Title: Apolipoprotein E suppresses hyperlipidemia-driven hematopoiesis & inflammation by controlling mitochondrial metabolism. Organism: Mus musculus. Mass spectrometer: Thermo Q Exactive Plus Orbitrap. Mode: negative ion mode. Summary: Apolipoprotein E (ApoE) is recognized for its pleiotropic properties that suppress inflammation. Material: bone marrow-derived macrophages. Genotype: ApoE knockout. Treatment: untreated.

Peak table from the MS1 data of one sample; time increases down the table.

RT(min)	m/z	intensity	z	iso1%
5.30	121.0342	3.6e4	-	-
5.33	135.0453	7.5e5	-	-
5.33	241.0832	1.3e5	-	-
5.33	418.0422	1.2e5	-	-
5.33	141.0114	1.1e5	-	-
5.33	269.0797	8.4e4	-	-
5.33	377.1644	6.0e4	-	-
5.33	171.1105	5.0e4	-	-
5.33	183.1392	4.6e4	-	-
5.33	314.7275	4.4e4	-	-
5.33	365.1642	3.8e4	-	-
5.33	219.0665	3.7e4	-	-
5.36	111.0201	8.2e5	-	-
5.36	266.1609	4.0e5	-	-
5.36	249.9908	1.4e5	-	-
5.36	247.9928	1.2e5	-	-
5.36	301.1043	1.1e5	-	-
5.36	244.1635	9.4e4	-	-
5.36	159.0301	5.0e4	-	-
5.36	244.1272	4.8e4	-	-
5.36	393.2137	4.6e4	-	-
5.36	216.1323	4.0e4	-	-
5.36	142.9753	3.4e4	-	-
5.39	321.0096	3.1e5	-	-
5.39	169.0984	1.9e5	-	-
5.39	267.9827	1.0e5	-	-
5.39	220.7670	8.9e4	-	-
5.39	269.9805	8.5e4	-	-
5.39	186.0773	8.5e4	-	-
5.39	60.0198	5.5e4	-	-
5.39	885.5564	5.4e4	-	-
5.39	169.0509	4.1e4	-	-
5.42	158.0905	2.9e5	-	-
5.42	191.0716	6.0e4	-	-
5.45	136.8777	1.1e5	-	-
5.48	323.0074	2.5e5	-	-
5.48	245.1759	2.2e5	-	-
5.48	142.0874	1.6e5	-	-
5.48	268.9855	6.8e4	-	-
5.50	254.8821	2.5e5	-	-
5.50	252.8842	2.3e5	-	-
5.50	224.7629	1.7e5	-	-
5.50	125.9002	1.1e5	-	-
5.50	257.7337	1.0e5	-	-
5.50	213.7842	1.0e5	-	-
5.50	266.7407	9.1e4	-	-
5.50	239.0906	6.2e4	-	-
5.50	137.0278	5.3e4	-	-
5.50	330.8619	4.6e4	-	-
5.50	162.9200	4.3e4	-	-
5.50	264.7425	4.0e4	-	-
5.50	253.0750	3.9e4	-	-
5.50	112.0235	3.5e4	-	-
5.53	268.7394	1.0e5	-	-
5.53	259.7314	9.1e4	-	-
5.53	266.9875	6.0e4	-	-
5.53	188.0647	5.5e4	-	-
5.53	137.0358	4.4e4	-	-
5.53	207.1027	4.3e4	-	-
5.53	255.7359	4.2e4	-	-
5.53	303.6814	4.0e4	-	-
5.56	554.3482	1.4e5	-	-
5.56	166.0511	1.3e5	-	-
5.56	212.1010	5.2e4	-	-
5.56	363.0678	4.9e4	-	-
5.56	154.8495	4.8e4	-	-
5.59	199.0977	8.7e5	-	-
5.59	180.8423	4.7e5	-	-
5.59	178.8443	4.5e5	-	-
5.59	307.1124	3.0e5	-	-
5.59	178.8155	2.7e5	-	-
5.59	163.8966	2.4e5	-	-
5.59	222.7649	2.3e5	-	-
5.59	165.8945	1.8e5	-	-
5.59	176.8175	1.6e5	-	-
5.59	255.1232	1.6e5	-	-
5.59	180.8131	1.2e5	-	-
5.59	225.1134	1.0e5	-	-
5.59	176.9049	1.0e5	-	-
5.59	228.1606	1.0e5	-	-
5.59	145.0446	9.3e4	-	-
5.59	232.9793	9.0e4	-	-
5.59	215.7816	8.2e4	-	-
5.59	500.2783	7.7e4	-	-
5.59	232.1272	6.6e4	-	-
5.59	211.7862	5.6e4	-	-
5.59	182.8251	5.2e4	-	-
5.59	332.8597	4.4e4	-	-
5.59	261.7293	4.2e4	-	-
5.59	226.7610	3.9e4	-	-
5.62	119.0315	7.1e4	-	-
5.62	156.9857	5.8e4	-	-
5.62	121.0341	5.5e4	-	-
5.62	160.9222	5.3e4	-	-
5.62	227.0538	4.8e4	-	-
5.62	181.0352	4.4e4	-	-
5.65	177.0559	2.7e5	-	-
5.65	121.0260	5.1e4	-	-
5.65	110.0248	3.7e4	-	-
5.68	163.0402	2.8e5	-	-
5.68	133.0660	2.4e5	-	-
5.68	203.0329	1.5e5	-	-
5.68	151.0403	1.1e5	-	-
5.68	174.9069	9.9e4	-	-
5.68	140.0719	6.9e4	-	-
5.68	249.0630	5.8e4	-	-
5.68	77.0399	5.3e4	-	-
5.68	308.1159	4.8e4	-	-
5.68	234.9201	4.1e4	-	-
5.70	218.9518	1.3e5	-	-
5.70	324.9519	1.2e5	-	-
5.70	138.8755	1.0e5	-	-
5.73	231.1239	3.9e5	-	-
5.73	209.0456	3.9e5	-	-
5.73	306.9937	2.5e5	-	-
5.73	308.9916	2.1e5	-	-
5.73	263.0442	1.8e5	-	-
5.73	286.9780	1.6e5	-	-
5.73	284.9801	1.4e5	-	-
5.73	286.0661	1.3e5	-	-
5.73	271.0952	1.1e5	-	-
5.73	254.9681	9.7e4	-	-
5.73	171.8480	8.6e4	-	-
5.73	237.0768	7.3e4	-	-
5.73	204.0666	6.2e4	-	-
5.73	314.9907	4.3e4	-	-
5.76	322.9547	4.7e5	-	-
5.76	169.8498	2.9e5	-	-
5.76	167.8517	2.1e5	-	-
5.76	242.1167	1.4e5	-	-
5.76	288.0640	1.2e5	-	-
5.76	295.1226	8.3e4	-	-
5.76	159.9394	7.5e4	-	-
5.76	309.0168	6.4e4	-	-
5.76	227.0676	5.6e4	-	-
5.76	153.0228	5.1e4	-	-
5.76	287.0889	4.8e4	-	-
5.79	320.9570	3.2e5	-	-
5.79	173.1258	5.6e4	-	-
5.79	180.0157	4.8e4	-	-
5.82	101.0608	9.3e5	1	4
5.82	141.0235	1.2e5	-	-
5.82	95.0251	6.1e4	-	-
5.82	173.1106	5.3e4	-	-
5.85	231.1602	4.5e5	1	15
5.85	165.0783	2.9e5	-	-
5.85	114.9363	2.0e5	-	-
5.85	92.0256	1.9e5	-	-
5.85	68.0142	1.4e5	-	-
5.85	145.0461	1.3e5	-	-
5.85	145.0567	1.3e5	-	-
5.85	125.0973	1.1e5	-	-
5.85	116.0255	9.9e4	-	-
5.85	82.0301	8.6e4	-	-
5.85	387.0889	8.1e4	-	-
5.85	351.1486	6.5e4	-	-
5.85	139.0766	6.3e4	-	-
5.85	145.0035	5.8e4	-	-
5.85	209.0948	4.6e4	-	-
5.85	97.0407	4.4e4	-	-
5.87	165.0558	1.2e5	-	-
5.87	202.1168	6.2e4	-	-
5.90	169.0872	8.0e5	1	12
5.90	179.0715	1.9e5	-	-
5.90	277.1658	1.5e5	-	-
5.90	216.9538	1.2e5	-	-
5.90	285.2072	9.5e4	-	-
5.90	124.0017	7.6e4	-	-
5.90	119.0394	7.5e4	-	-
5.90	145.0980	7.0e4	-	-
5.90	401.1630	6.8e4	-	-
5.90	265.0412	6.7e4	-	-
5.90	314.9805	5.6e4	-	-
5.90	236.9177	5.0e4	-	-
5.90	99.0815	4.9e4	-	-
5.90	247.0746	4.7e4	-	-
5.90	364.9559	4.4e4	-	-
5.90	244.1135	4.3e4	-	-
5.93	217.1446	3.9e5	1	15
5.93	125.9002	1.9e5	-	-
5.93	277.1294	1.9e5	-	-
5.93	171.0303	1.4e5	-	-
5.93	145.0447	1.4e5	-	-
5.93	180.0381	1.0e5	-	-
5.93	318.9860	9.2e4	-	-
5.93	213.8260	8.9e4	-	-
5.93	118.0412	6.9e4	-	-
5.93	444.0523	6.2e4	-	-
5.93	119.0315	6.0e4	-	-
5.93	344.0176	5.7e4	-	-
5.93	211.8273	5.4e4	-	-
5.93	362.9577	5.0e4	-	-
5.93	181.0872	4.7e4	-	-
5.96	243.1239	3.2e5	1	19
5.96	155.0828	2.9e5	-	-
5.96	128.0718	2.8e5	-	-
5.96	141.0115	1.3e5	-	-
5.96	119.0310	8.3e4	-	-
5.96	283.9963	7.0e4	-	-
5.96	152.9865	6.2e4	-	-
